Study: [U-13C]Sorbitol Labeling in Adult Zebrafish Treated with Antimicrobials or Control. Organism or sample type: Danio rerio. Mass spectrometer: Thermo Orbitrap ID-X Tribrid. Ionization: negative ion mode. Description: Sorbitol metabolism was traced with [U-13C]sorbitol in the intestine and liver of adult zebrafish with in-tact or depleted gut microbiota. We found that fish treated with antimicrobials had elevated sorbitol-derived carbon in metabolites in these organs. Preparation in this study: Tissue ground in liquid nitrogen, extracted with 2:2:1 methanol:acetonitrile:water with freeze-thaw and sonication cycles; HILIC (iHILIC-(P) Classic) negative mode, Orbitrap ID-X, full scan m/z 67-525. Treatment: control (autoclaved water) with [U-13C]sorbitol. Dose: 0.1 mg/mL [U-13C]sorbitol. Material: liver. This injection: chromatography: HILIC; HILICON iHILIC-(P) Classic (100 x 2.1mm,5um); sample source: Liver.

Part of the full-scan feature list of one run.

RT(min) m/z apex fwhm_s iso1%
4.25 68.996 2.2e4 33 -
4.25 151.043 5.2e3 27 -
4.26 316.921 4.5e3 15 -
4.26 173.424 3.1e3 9 -
4.27 143.991 1.3e4 13 -
4.28 189.004 3.6e3 7 -
4.29 187.025 2.1e4 8 7
4.30 146.969 7.1e3 11 10
4.31 142.998 4.9e3 4 -
4.31 99.045 4.8e3 9 -
4.32 273.076 4.5e3 13 -
4.32 200.052 4.5e3 10 -
4.33 124.984 6.1e4 7 -
4.33 209.949 1.9e4 10 -
4.33 161.913 1.5e4 9 -
4.34 132.012 8.0e3 9 -
4.34 162.940 7.4e3 11 -
4.34 118.993 7.2e3 3 -
4.35 256.019 6.5e3 19 -
4.36 231.943 1.3e4 12 -
4.36 281.099 8.7e3 24 -
4.36 225.926 7.4e3 11 -
4.38 162.982 3.0e4 6 4
4.39 255.019 2.9e4 18 -
4.39 116.935 3.1e3 14 -
4.41 119.037 1.7e4 11 -
4.43 143.035 5.0e3 3 -
4.43 117.019 4.4e3 38 -
4.44 221.030 6.6e3 11 -
4.45 99.009 2.2e4 5 -
4.45 71.014 3.7e3 7 -
4.47 117.020 3.9e3 4 -
4.47 188.017 3.1e3 13 -
4.48 143.035 6.2e3 4 -
4.50 147.030 3.7e3 4 -
4.50 134.866 3.2e3 16 -
4.51 125.024 3.4e3 10 -
4.52 104.044 9.7e4 10 5
4.52 185.044 5.2e3 7 -
4.52 295.067 4.4e3 10 -
4.52 75.009 4.2e3 6 -
4.53 254.052 2.5e4 8 7
4.53 118.993 4.4e3 5 -
4.53 87.009 3.9e3 4 -
4.53 243.011 3.9e3 6 19
4.54 251.077 1.1e4 11 13
4.54 227.032 5.8e3 8 -
4.54 173.045 5.6e3 10 -
4.55 99.009 4.4e4 4 -
4.56 155.035 5.5e3 11 -
4.57 185.043 1.1e4 11 9
4.58 142.998 6.0e3 7 -
4.58 220.119 4.3e3 11 -
4.58 133.051 3.9e3 2 -
4.58 190.037 3.7e3 5 -
4.59 214.021 5.5e3 8 -
4.61 181.071 6.6e3 9 -
4.61 179.068 3.2e3 8 -
4.62 187.024 6.8e3 9 -
4.62 214.023 3.9e3 5 -
4.63 125.900 1.2e4 24 -
4.64 123.902 3.7e4 73 -
4.64 88.040 7.8e3 9 -
4.65 176.088 4.2e3 7 -
4.65 102.020 3.6e3 18 -
4.65 116.935 3.3e3 4 -
4.66 157.123 2.3e4 6 -
4.66 219.106 5.7e3 8 13
4.66 113.000 3.3e3 5 -
4.67 190.036 9.2e3 13 -
4.67 75.009 4.7e3 3 -
4.67 104.044 3.3e3 10 -
4.68 147.030 8.1e3 14 -
4.68 179.067 5.7e3 13 10
4.68 133.051 5.2e3 10 -
4.68 178.072 3.7e3 8 -
4.68 228.009 3.1e3 11 -
4.69 152.048 9.0e3 11 9
4.69 208.986 7.6e3 27 -
4.69 99.045 7.4e3 10 -
4.69 226.012 6.2e3 20 -
4.69 228.000 3.4e3 38 -
4.69 145.050 3.2e3 8 -
4.70 111.009 2.9e4 11 -
4.70 173.009 1.7e4 20 -
4.70 71.014 1.0e4 9 -
4.70 180.030 8.4e3 8 -
4.70 117.056 5.3e3 8 -
4.70 151.043 3.9e3 8 -
4.70 191.019 3.9e3 18 -
4.70 173.424 3.3e3 27 -
4.71 143.035 7.4e4 10 -
4.71 129.019 6.7e4 13 3
4.71 102.056 6.3e4 9 -
4.72 99.009 7.8e4 7 2
4.72 165.019 3.2e4 11 6
4.72 75.009 4.8e3 15 -
4.72 248.975 3.7e3 11 -
4.73 210.044 8.9e3 10 -
4.73 243.011 3.9e3 13 -
